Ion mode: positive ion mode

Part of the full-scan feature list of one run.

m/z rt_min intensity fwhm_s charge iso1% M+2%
111.025 6.58 6.1e1 15 - - -
158.972 6.61 9.5e1 140 1 14 -
133.983 6.65 3.6e1 30 - - -
139.998 6.68 4.5e1 61 - - -
397.060 6.68 2.9e1 7 - - -
145.962 6.70 6.1e1 4 - - -
235.148 6.73 3.0e1 4 - - -
140.963 6.75 5.1e1 18 - - -
111.025 6.80 6.3e1 5 - - -
141.004 6.80 3.9e1 9 - - -
184.997 6.82 5.9e1 113 - - -
140.959 6.84 5.3e1 11 - - -
133.985 6.85 3.7e1 7 - - -
158.972 6.90 9.1e1 202 - - -
111.025 6.99 1.3e2 4 - - -
112.023 6.99 4.5e1 6 - - -
137.973 7.02 5.2e1 250 - - -
113.971 7.04 5.5e1 113 - - -
140.999 7.06 5.0e1 18 - - -
111.025 7.11 7.5e1 12 - - -
154.976 7.11 3.7e1 49 - - -
141.002 7.18 5.5e1 13 - - -
145.965 7.19 5.9e1 21 - - -
187.935 7.19 2.8e1 14 - - -
112.964 7.26 3.0e1 14 - - -
133.984 7.31 4.3e1 38 - - -
139.996 7.38 4.2e1 102 - - -
226.193 7.45 4.1e1 9 - - -
141.970 7.46 5.1e1 6 - - -
111.026 7.60 8.7e1 11 - - -
140.999 7.70 4.9e1 15 - - -
112.024 7.70 3.3e1 6 - - -
145.965 7.75 5.5e1 27 - - -
138.987 7.77 7.4e1 87 - - -
141.002 7.77 5.8e1 39 - - -
115.972 7.84 1.9e2 440 - - -
117.968 7.84 9.3e1 361 - - -
114.975 7.86 3.1e1 6 - - -
111.025 7.91 8.9e1 7 - - -
140.961 8.01 5.5e1 85 - - -
154.978 8.20 3.7e1 56 - - -
145.964 8.23 6.2e1 143 - - -
141.968 8.23 5.0e1 22 - - -
135.981 8.23 3.0e1 18 - - -
184.994 8.26 5.4e1 7 - - -
101.971 8.30 3.5e1 15 - - -
141.971 8.33 4.9e1 10 - - -
111.025 8.37 8.6e1 8 - - -
228.209 8.37 6.1e1 14 - - -
140.963 8.43 5.2e1 30 - - -
139.998 8.49 4.3e1 7 - - -
133.983 8.49 3.7e1 11 - - -
125.973 8.54 3.8e1 168 - - -
187.938 8.62 2.9e1 54 - - -
133.983 8.67 4.8e1 22 - - -
101.971 8.71 4.4e1 41 - - -
140.959 8.71 3.5e1 15 - - -
184.996 8.74 6.3e1 53 - - -
141.966 8.74 4.2e1 10 - - -
141.970 8.83 4.5e1 5 - - -
138.988 8.84 6.0e1 23 - - -
101.016 8.89 4.4e1 360 - - -
101.514 8.91 5.0e1 390 - - -
112.023 8.91 3.5e1 18 - - -
113.971 8.96 6.9e1 280 - - -
141.006 8.96 3.5e1 11 - - -
141.968 8.98 5.6e1 45 - - -
184.999 9.00 4.9e1 9 - - -
140.963 9.01 4.7e1 19 - - -
139.996 9.01 3.4e1 47 - - -
111.025 9.03 1.3e2 7 - - -
138.988 9.03 7.0e1 80 - - -
432.263 9.08 5.8e1 4 - - -
140.957 9.10 3.0e1 19 - - -
325.063 9.20 3.7e1 9 - - -
488.290 9.22 7.0e1 15 - - -
325.059 9.22 3.8e1 14 - - -
369.190 9.22 3.8e1 11 - - -
222.065 9.22 3.5e1 13 - - -
387.199 9.23 1.2e3 14 1 28 6
121.072 9.23 2.1e2 14 1 13 -
474.274 9.23 2.0e2 12 1 30 -
466.249 9.23 1.8e2 14 1 33 -
418.246 9.23 1.7e2 17 - - -
404.230 9.23 1.6e2 14 1 28 -
489.134 9.23 1.5e2 14 1 29 48
323.061 9.23 9.9e1 14 - - -
790.427 9.23 7.8e1 6 1 46 19
267.138 9.23 7.2e1 14 - - -
432.264 9.23 5.6e1 6 - - -
281.120 9.23 5.1e1 7 - - -
409.186 9.23 3.6e1 14 - - -
105.076 9.25 1.3e2 14 - - -
489.284 9.25 4.4e1 5 - - -
141.002 9.34 3.8e1 7 - - -
141.972 9.35 3.9e1 9 - - -
141.005 9.42 4.1e1 12 - - -
112.023 9.54 4.9e1 5 - - -
140.000 9.74 3.8e1 9 - - -
140.963 9.76 3.5e1 41 - - -
187.936 9.76 3.2e1 15 - - -
141.967 9.81 4.4e1 70 - - -
186.985 9.85 3.7e1 10 - - -
111.025 9.86 9.2e1 9 - - -
112.023 9.86 4.7e1 4 - - -
243.898 9.91 3.0e1 18 - - -
187.938 9.96 2.8e1 13 - - -
101.972 10.10 3.8e1 58 - - -
112.022 10.15 4.4e1 5 - - -
141.971 10.24 4.5e1 15 - - -
135.126 10.25 5.1e1 9 - - -
346.315 10.25 3.5e1 6 1 26 -
191.193 10.29 5.8e1 8 - - -
297.261 10.29 2.8e1 9 - - -
253.229 10.30 7.5e1 13 - - -
191.190 10.30 5.4e1 15 - - -
112.024 10.34 4.9e1 10 - - -
101.975 10.39 3.1e1 9 - - -
184.997 10.44 5.7e1 92 - - -
138.987 10.46 6.6e1 41 - - -
145.964 10.46 5.3e1 42 - - -
137.973 10.47 3.1e1 19 - - -
112.021 10.64 3.7e1 9 - - -
139.997 10.71 4.5e1 57 - - -
112.023 10.71 3.3e1 7 - - -
243.897 10.73 2.8e1 10 - - -
141.007 10.76 3.1e1 5 - - -
243.902 10.95 3.7e1 19 - - -
101.973 10.97 4.0e1 93 - - -
141.002 11.00 5.5e1 17 - - -
158.975 11.00 4.8e1 9 - - -
137.973 11.02 3.0e1 34 - - -
138.988 11.07 6.0e1 79 - - -
158.971 11.09 4.1e1 40 - - -
111.025 11.12 1.4e2 5 - - -
100.018 11.12 6.9e1 530 - - -
112.024 11.12 5.1e1 5 - - -
145.964 11.15 5.5e1 207 - - -
141.969 11.19 4.0e1 24 - - -
140.997 11.22 4.9e1 11 - - -
139.999 11.26 3.2e1 9 - - -
186.984 11.29 3.6e1 5 - - -
141.965 11.41 3.4e1 10 - - -
243.901 11.53 3.6e1 29 - - -
186.982 11.63 3.6e1 10 - - -
111.025 11.68 1.1e2 7 - - -
112.023 11.68 4.4e1 6 - - -
139.996 11.78 2.9e1 27 - - -
243.902 11.84 3.6e1 4 - - -
141.004 11.85 4.2e1 63 - - -
158.972 11.89 2.9e1 34 - - -
484.409 12.07 3.8e1 11 1 39 -
138.991 12.09 4.8e1 5 - - -
440.380 12.11 3.0e1 9 - - -
182.976 12.18 2.9e1 8 - - -
243.899 12.23 3.8e1 32 - - -
112.023 12.31 6.3e1 9 - - -
356.296 12.31 3.4e1 8 - - -
139.997 12.35 3.5e1 40 - - -
101.972 12.43 4.1e1 37 - - -
101.014 12.45 3.0e1 6 - - -
182.975 12.62 3.6e1 22 - - -
149.033 12.65 5.2e1 11 1 16 -
139.994 12.77 3.4e1 21 - - -
138.988 12.86 5.9e1 88 - - -
139.997 12.86 3.4e1 8 - - -
243.903 12.86 3.3e1 15 - - -
133.983 12.86 3.2e1 28 - - -
184.997 12.91 6.4e1 199 - - -
111.025 12.92 1.2e2 23 - - -
112.025 12.92 5.2e1 9 - - -
141.004 12.92 5.1e1 34 - - -
141.967 12.96 3.0e1 37 - - -
117.970 12.99 5.5e1 10 - - -
182.973 13.08 3.9e1 29 - - -
101.016 13.13 3.9e1 109 - - -
139.995 13.16 3.0e1 31 - - -
182.972 13.31 3.4e1 14 - - -
133.985 13.31 3.3e1 15 - - -
186.989 13.31 3.3e1 10 - - -
133.984 13.45 3.5e1 31 - - -
100.514 13.48 2.6e2 588 - - -
111.024 13.50 1.8e2 4 - - -
112.022 13.50 7.3e1 4 - - -
184.995 13.55 4.7e1 58 - - -
101.080 13.55 2.9e1 14 - - -
138.987 13.64 5.4e1 31 - - -
658.543 13.74 3.1e1 14 - - -
139.996 13.74 3.1e1 17 - - -
702.572 13.76 2.9e1 14 - - -
186.993 13.79 3.2e1 18 - - -
746.603 13.86 7.4e1 10 - - -
182.974 13.86 4.6e1 45 - - -
101.972 13.86 4.0e1 111 - - -
790.638 13.88 3.3e1 11 - - -
702.580 13.91 7.8e1 12 - - -
139.998 13.91 3.5e1 23 - - -
141.005 13.91 3.3e1 10 - - -
658.545 13.94 6.7e1 29 - - -
111.025 13.96 1.3e2 8 - - -
